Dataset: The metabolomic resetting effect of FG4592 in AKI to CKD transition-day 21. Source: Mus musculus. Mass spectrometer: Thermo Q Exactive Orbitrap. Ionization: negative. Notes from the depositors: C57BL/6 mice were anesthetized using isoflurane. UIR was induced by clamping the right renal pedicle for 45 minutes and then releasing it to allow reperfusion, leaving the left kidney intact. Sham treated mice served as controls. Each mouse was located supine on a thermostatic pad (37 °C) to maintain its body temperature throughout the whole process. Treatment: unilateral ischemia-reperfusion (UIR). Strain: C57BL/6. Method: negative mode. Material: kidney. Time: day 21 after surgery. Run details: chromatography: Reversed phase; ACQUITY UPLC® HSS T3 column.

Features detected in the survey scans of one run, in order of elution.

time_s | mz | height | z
179 | 242.078 | 1.1e5 | -
179 | 238.049 | 3.6e4 | -
179 | 288.084 | 3.3e4 | -
180 | 145.049 | 2.8e5 | -
180 | 202.071 | 3.8e4 | -
180 | 169.991 | 4.9e4 | -
180 | 217.108 | 4.9e4 | -
181 | 144.065 | 3.1e5 | -
181 | 122.023 | 4.5e5 | -
181 | 134.046 | 3.4e5 | -
182 | 245.012 | 5.2e5 | 1
182 | 325.108 | 1.8e5 | 1
182 | 373.092 | 6.9e4 | -
182 | 119.049 | 5.9e4 | -
182 | 429.116 | 5.9e4 | -
182 | 191.019 | 4.0e4 | -
182 | 333.121 | 3.9e4 | -
183 | 294.047 | 2.0e5 | 1
183 | 236.002 | 1.9e5 | -
183 | 220.065 | 1.7e5 | -
183 | 279.992 | 1.2e5 | -
183 | 249.981 | 1.1e5 | -
183 | 383.123 | 1.1e5 | -
183 | 248.054 | 1.1e5 | -
183 | 163.039 | 9.6e4 | -
183 | 355.136 | 7.3e4 | -
183 | 174.022 | 6.9e4 | -
183 | 328.117 | 6.6e4 | -
183 | 392.066 | 6.2e4 | -
183 | 118.925 | 4.9e4 | -
183 | 166.043 | 4.9e4 | -
183 | 264.028 | 3.9e4 | -
183 | 95.024 | 3.4e4 | -
184 | 104.034 | 2.6e5 | -
184 | 96.968 | 1.5e5 | -
184 | 147.029 | 1.4e5 | -
184 | 126.000 | 5.2e4 | -
184 | 444.174 | 4.4e4 | -
185 | 134.893 | 8.0e5 | -
185 | 130.982 | 4.2e5 | -
185 | 115.039 | 1.4e5 | -
185 | 223.075 | 1.2e5 | -
185 | 236.984 | 4.8e4 | -
185 | 144.065 | 7.5e5 | 1
185 | 234.987 | 1.4e5 | -
185 | 216.013 | 3.3e4 | -
186 | 117.018 | 2.6e5 | -
187 | 137.023 | 2.6e5 | 1
187 | 116.034 | 2.2e5 | -
187 | 113.023 | 1.2e5 | -
187 | 251.951 | 8.0e4 | -
187 | 248.957 | 4.2e4 | -
187 | 250.951 | 7.4e5 | -
187 | 121.028 | 3.0e5 | -
187 | 131.034 | 2.5e5 | -
187 | 115.039 | 1.9e5 | -
187 | 325.042 | 1.8e5 | 1
187 | 128.016 | 6.2e4 | -
188 | 122.023 | 4.9e5 | -
188 | 303.060 | 4.0e5 | -
188 | 265.007 | 2.3e5 | 1
188 | 119.033 | 1.1e5 | -
188 | 280.984 | 7.3e4 | -
188 | 219.013 | 6.4e4 | -
188 | 108.018 | 5.1e4 | -
188 | 341.016 | 5.0e4 | -
188 | 280.086 | 4.7e4 | -
188 | 152.022 | 5.8e5 | 1
188 | 136.027 | 2.9e5 | -
188 | 151.018 | 2.7e5 | -
188 | 151.031 | 2.6e5 | -
188 | 151.030 | 2.2e5 | -
188 | 153.029 | 1.9e5 | -
188 | 350.096 | 7.5e4 | -
188 | 151.076 | 3.5e4 | -
189 | 124.039 | 3.0e5 | -
189 | 214.021 | 2.0e5 | -
189 | 126.029 | 1.5e5 | -
189 | 151.033 | 8.9e4 | -
189 | 437.214 | 5.2e4 | -
189 | 187.002 | 5.1e4 | -
189 | 220.028 | 3.8e4 | -
189 | 116.070 | 6.6e5 | -
189 | 131.089 | 6.5e5 | 1
189 | 244.067 | 4.0e5 | 1
189 | 202.108 | 2.4e5 | -
189 | 129.054 | 2.2e5 | -
189 | 370.137 | 1.7e5 | 1
189 | 260.045 | 7.0e4 | -
189 | 309.047 | 6.8e4 | -
189 | 322.077 | 6.4e4 | -
189 | 238.021 | 5.0e4 | -
189 | 186.022 | 4.7e4 | -
189 | 125.034 | 1.7e5 | -
189 | 146.081 | 7.8e4 | -
189 | 230.012 | 5.9e4 | -
189 | 150.041 | 5.9e4 | -
189 | 100.932 | 3.3e4 | -
190 | 87.007 | 5.0e5 | -
190 | 115.919 | 2.5e5 | -
